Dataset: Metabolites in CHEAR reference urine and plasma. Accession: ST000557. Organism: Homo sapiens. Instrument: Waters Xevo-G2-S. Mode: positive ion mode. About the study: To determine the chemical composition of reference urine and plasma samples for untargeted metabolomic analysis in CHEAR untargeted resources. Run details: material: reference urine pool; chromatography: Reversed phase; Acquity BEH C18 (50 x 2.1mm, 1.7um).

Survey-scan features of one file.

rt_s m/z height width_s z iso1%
352 399.133 3.8e4 5 1 21
352 379.126 1.4e4 10 1 12
354 335.140 2.1e4 5 1 14
354 379.130 1.1e4 7 1 17
354 441.107 3.6e3 4 - -
354 529.999 2.2e3 12 - -
355 372.096 1.4e4 4 - -
355 451.090 3.9e3 6 - -
355 155.076 2.2e3 7 - -
355 564.135 1.5e3 9 - -
356 279.115 8.7e5 4 1 17
356 429.107 4.3e4 5 1 28
356 157.089 2.4e4 4 1 12
356 156.081 1.4e4 4 - -
356 301.096 1.1e4 4 - -
356 128.063 9.8e3 4 - -
356 115.054 8.1e3 4 - -
356 168.081 6.5e3 6 1 17
356 154.065 5.7e3 5 - -
356 170.096 3.1e3 7 - -
356 365.145 2.5e3 4 - -
356 296.025 2.4e3 7 - -
357 330.125 9.8e3 4 - -
357 528.010 3.0e3 13 - -
357 155.068 1.9e3 7 - -
358 416.111 7.8e3 5 - -
359 349.154 3.5e4 4 1 23
359 394.217 2.2e3 4 - -
360 373.081 3.7e3 6 - -
361 371.139 2.4e4 5 1 23
362 421.313 2.2e5 4 - -
362 376.256 1.5e5 4 1 21
362 398.237 5.4e4 4 1 20
362 137.988 3.9e3 128 - -
362 122.552 2.4e3 6 - -
362 111.021 1.5e3 5 - -
364 266.083 7.7e4 4 1 15
365 296.031 4.3e3 32 - -
365 239.065 1.7e3 12 - -
367 327.602 7.0e3 5 - -
367 404.128 2.6e3 6 - -
368 122.548 3.4e3 8 - -
370 229.139 3.3e3 27 - -
372 182.985 3.0e3 57 - -
372 493.082 1.9e3 10 - -
372 143.062 1.9e3 23 - -
372 459.105 1.8e3 7 - -
373 471.103 5.6e3 10 - -
373 122.544 3.1e3 8 - -
374 305.130 1.5e5 4 1 20
374 405.178 2.9e4 5 - -
374 471.098 6.5e3 8 1 24
374 406.186 6.3e3 3 - -
374 427.167 4.6e3 4 - -
374 157.089 2.8e3 6 - -
374 128.062 2.0e3 8 - -
374 211.126 1.8e3 6 - -
375 329.091 3.9e3 4 - -
375 389.120 1.8e3 8 - -
375 427.145 1.7e3 6 - -
376 202.086 2.6e4 6 1 11
376 386.102 1.3e4 5 1 25
376 300.101 1.3e4 5 - -
376 387.102 2.1e3 7 - -
376 407.161 1.8e3 9 - -
377 362.101 8.4e3 7 - -
377 621.180 7.7e3 5 - -
377 599.193 6.6e3 4 1 25
378 403.128 4.8e4 3 - -
378 448.185 2.4e4 3 - -
378 425.112 1.7e4 3 - -
378 425.091 4.8e3 3 - -
378 288.023 3.7e3 11 - -
378 211.120 2.5e3 9 - -
378 621.206 2.4e3 7 - -
378 621.161 2.2e3 6 - -
379 286.028 9.4e3 9 - -
379 280.098 7.6e3 6 - -
379 270.042 1.8e3 10 - -
379 158.961 1.6e3 51 - -
380 337.102 4.8e4 7 1 18
380 270.024 2.0e3 7 - -
380 290.020 1.7e3 16 - -
381 360.176 1.7e4 4 1 22
381 429.181 3.1e3 5 - -
381 149.060 2.2e3 5 - -
381 194.117 1.5e3 14 - -
382 307.109 6.6e4 4 2 35
382 613.207 5.2e4 4 - -
382 635.191 1.5e4 6 - -
382 637.188 2.8e3 3 - -
382 299.599 2.4e3 3 - -
382 343.107 1.7e3 5 - -
384 221.020 9.2e3 33 1 14
384 615.214 4.3e3 6 - -
385 347.108 2.4e4 5 2 28
385 460.160 9.1e3 4 - -
385 694.210 7.3e3 4 1 28
386 144.983 2.5e3 28 - -
386 737.168 2.1e3 7 - -
387 654.272 1.9e4 4 - -
387 256.018 1.5e4 7 - -
387 258.015 6.1e3 7 1 24
387 699.321 3.5e3 6 - -
388 335.141 5.1e3 7 - -
388 307.145 3.4e3 4 - -
388 257.017 2.0e3 5 - -
390 622.173 5.9e5 5 1 38
390 311.591 2.2e5 5 2 36
390 389.125 2.2e5 6 1 22
390 211.123 4.9e4 5 1 13
390 170.097 1.9e4 5 1 10
390 168.081 1.4e4 7 - -
390 154.065 1.3e4 5 - -
390 313.091 9.9e3 4 - -
390 626.165 3.5e3 6 - -
390 558.212 2.3e3 4 - -
390 608.157 2.2e3 9 - -
390 670.241 2.2e3 5 - -
390 130.066 1.8e3 6 - -
390 128.068 1.6e3 5 - -
391 644.154 4.6e4 6 1 29
391 234.058 3.6e4 6 - -
391 155.073 7.8e3 8 - -
391 169.087 4.0e3 4 - -
391 667.136 2.9e3 8 1 36
391 195.065 2.4e3 7 - -
391 167.073 2.2e3 8 - -
391 645.194 2.2e3 8 1 62
391 140.050 1.9e3 6 - -
391 641.655 1.6e3 4 - -
391 238.049 1.5e3 11 - -
392 399.170 2.7e4 4 1 24
392 666.134 1.1e4 6 1 31
392 707.128 7.0e3 7 - -
392 728.096 2.4e3 5 - -
392 355.071 2.4e3 5 - -
393 354.067 1.0e4 9 2 22
393 734.121 2.3e3 7 - -
393 729.112 1.7e3 8 1 48
394 737.146 3.3e3 7 - -
394 229.141 3.2e3 8 - -
394 370.109 2.0e3 6 - -
394 370.084 2.0e3 6 - -
394 706.122 1.6e3 5 - -
395 417.144 1.1e4 3 - -
395 708.132 2.0e3 14 - -
395 759.145 1.8e3 5 - -
395 112.021 1.6e3 7 - -
395 184.986 1.5e3 27 - -
397 253.084 1.8e3 9 - -
397 239.062 1.8e3 10 - -
398 321.137 6.8e3 5 - -
399 319.145 2.1e5 4 1 20
399 341.127 4.9e3 5 - -
399 156.081 2.1e3 7 - -
400 278.107 1.6e4 4 - -
400 577.186 1.2e4 4 1 33
401 555.203 3.7e4 4 1 29
401 453.181 3.7e3 4 - -
401 627.206 2.1e3 10 - -
402 545.167 2.5e3 5 - -
402 296.018 1.9e3 10 - -
403 254.064 2.6e5 6 1 14
403 239.040 4.7e4 4 1 8
403 622.149 2.2e3 8 - -
404 280.095 2.8e3 20 - -
405 296.032 5.9e3 15 - -
405 229.141 4.4e3 10 - -
405 110.021 2.8e3 50 - -
405 146.981 1.9e3 18 - -
405 290.025 1.7e3 16 - -
406 167.013 1.1e4 149 - -
406 102.035 8.5e3 56 - -
406 239.065 1.7e3 11 - -
407 125.987 7.9e3 141 - -
407 122.548 4.9e3 35 - -
407 553.192 3.5e3 7 - -
407 144.982 3.2e3 15 - -
407 296.257 2.4e3 6 - -
407 141.982 1.8e3 14 - -
408 569.218 1.5e5 3 1 35
408 591.201 3.9e4 4 1 33
408 296.028 4.6e3 13 - -
409 253.071 3.9e3 58 - -
410 388.206 1.9e4 4 1 24
410 672.149 5.6e3 4 - -
411 650.164 2.2e4 7 - -
411 539.034 2.9e3 5 - -
411 142.061 2.4e3 7 - -
411 157.087 2.2e3 5 - -
411 166.065 2.1e3 6 - -
411 537.024 1.9e3 6 - -
412 270.034 7.1e6 8 1 13
412 255.011 5.8e5 8 1 14
412 154.065 1.2e5 9 - -
412 274.029 1.2e5 9 - -
412 269.026 1.2e5 4 - -
412 191.049 1.1e5 10 1 14
412 365.132 6.8e4 6 1 22
